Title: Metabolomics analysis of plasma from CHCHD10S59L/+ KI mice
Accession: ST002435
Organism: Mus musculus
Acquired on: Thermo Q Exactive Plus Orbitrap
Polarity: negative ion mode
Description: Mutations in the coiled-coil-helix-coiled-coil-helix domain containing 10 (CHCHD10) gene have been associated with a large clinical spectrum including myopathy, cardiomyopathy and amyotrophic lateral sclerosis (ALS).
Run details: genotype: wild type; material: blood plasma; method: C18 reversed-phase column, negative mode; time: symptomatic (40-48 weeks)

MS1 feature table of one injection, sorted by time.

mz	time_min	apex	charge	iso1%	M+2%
832.252	0.77	1.7e5	2	138	-
744.743	0.77	1.7e5	1	55	-
773.297	0.77	1.7e5	-	-	-
222.049	0.77	1.6e5	-	-	-
722.283	0.77	1.6e5	-	-	-
380.844	0.77	8.9e5	-	-	-
806.789	0.77	5.9e5	1	57	16
298.881	0.77	4.1e5	-	-	-
739.802	0.77	4.1e5	-	-	-
605.876	0.77	3.6e5	-	-	-
847.724	0.77	3.5e5	1	47	-
696.821	0.77	3.5e5	-	-	-
813.731	0.77	3.0e5	-	-	-
588.804	0.77	2.2e5	-	-	-
740.754	0.77	2.2e5	-	-	-
857.259	0.77	2.2e5	-	-	-
839.239	0.77	2.1e5	1	85	-
731.814	0.77	2.0e5	-	-	-
805.245	0.77	1.9e5	-	-	-
831.253	0.77	1.9e5	-	-	-
790.271	0.77	1.7e5	-	-	-
765.808	0.77	2.5e5	-	-	-
115.919	0.78	9.2e5	-	-	-
241.092	0.78	2.6e5	-	-	-
407.933	0.78	2.6e5	-	-	-
747.290	0.78	2.5e5	-	-	-
307.998	0.78	2.7e5	-	-	-
132.922	0.78	2.7e5	-	-	-
391.959	0.78	2.2e5	-	-	-
455.863	0.78	1.9e5	-	-	-
323.972	0.78	1.6e5	-	-	-
127.050	0.79	5.4e5	-	-	-
668.897	0.79	3.9e5	-	-	-
199.033	0.79	2.7e5	-	-	-
240.010	0.79	1.9e5	-	-	-
788.898	0.79	1.7e5	-	-	-
349.025	0.79	1.1e6	1	10	-
432.986	0.79	8.4e5	1	11	-
516.948	0.79	6.6e5	1	13	-
500.974	0.79	5.8e5	-	-	-
395.957	0.79	5.8e5	-	-	-
584.935	0.79	5.7e5	-	-	-
563.880	0.79	5.3e5	-	-	-
297.011	0.79	5.0e5	-	-	-
380.973	0.79	4.5e5	-	-	-
600.909	0.79	4.2e5	-	-	-
547.907	0.79	3.9e5	-	-	-
715.830	0.79	3.8e5	-	-	-
631.868	0.79	3.6e5	-	-	-
647.842	0.79	3.5e5	-	-	-
532.921	0.79	3.3e5	-	-	-
720.910	0.79	2.9e5	-	-	-
736.885	0.79	2.8e5	-	-	-
485.000	0.79	2.8e5	-	-	-
684.871	0.79	2.8e5	-	-	-
464.934	0.79	2.7e5	-	-	-
799.792	0.79	2.7e5	-	-	-
699.856	0.79	2.7e5	-	-	-
752.858	0.79	2.6e5	-	-	-
783.818	0.79	2.6e5	-	-	-
616.883	0.79	2.1e5	-	-	-
867.782	0.79	1.7e5	-	-	-
683.882	0.79	1.6e5	-	-	-
767.843	0.79	1.6e5	-	-	-
427.905	0.80	7.1e5	-	-	-
448.960	0.80	6.8e5	-	-	-
495.893	0.80	5.9e5	-	-	-
479.919	0.80	5.8e5	-	-	-
417.012	0.80	5.3e5	-	-	-
146.045	0.80	5.2e5	-	-	-
359.918	0.80	4.9e5	-	-	-
579.855	0.80	4.2e5	-	-	-
511.867	0.80	3.6e5	-	-	-
615.894	0.80	2.7e5	-	-	-
405.975	0.80	2.5e5	-	-	-
804.871	0.80	2.3e5	-	-	-
731.804	0.80	2.3e5	-	-	-
663.816	0.80	2.2e5	-	-	-
595.829	0.80	2.1e5	-	-	-
313.114	0.80	1.6e5	-	-	-
429.903	0.80	1.6e5	-	-	-
411.932	0.80	9.3e5	-	-	-
229.023	0.80	8.8e5	-	-	-
275.956	0.80	3.9e5	-	-	-
322.014	0.80	3.5e5	-	-	-
254.026	0.80	3.0e5	-	-	-
337.988	0.80	2.8e5	-	-	-
443.880	0.80	2.7e5	-	-	-
557.924	0.80	1.9e5	-	-	-
327.970	0.81	9.4e5	-	-	-
259.983	0.81	7.7e5	-	-	-
59.012	0.81	7.4e5	-	-	-
236.015	0.81	4.4e5	-	-	-
292.059	0.81	3.6e5	-	-	-
202.012	0.81	3.6e5	-	-	-
463.945	0.81	2.2e5	-	-	-
130.050	0.81	2.2e5	-	-	-
421.949	0.81	1.9e5	-	-	-
473.963	0.81	1.9e5	-	-	-
304.003	0.81	1.8e5	-	-	-
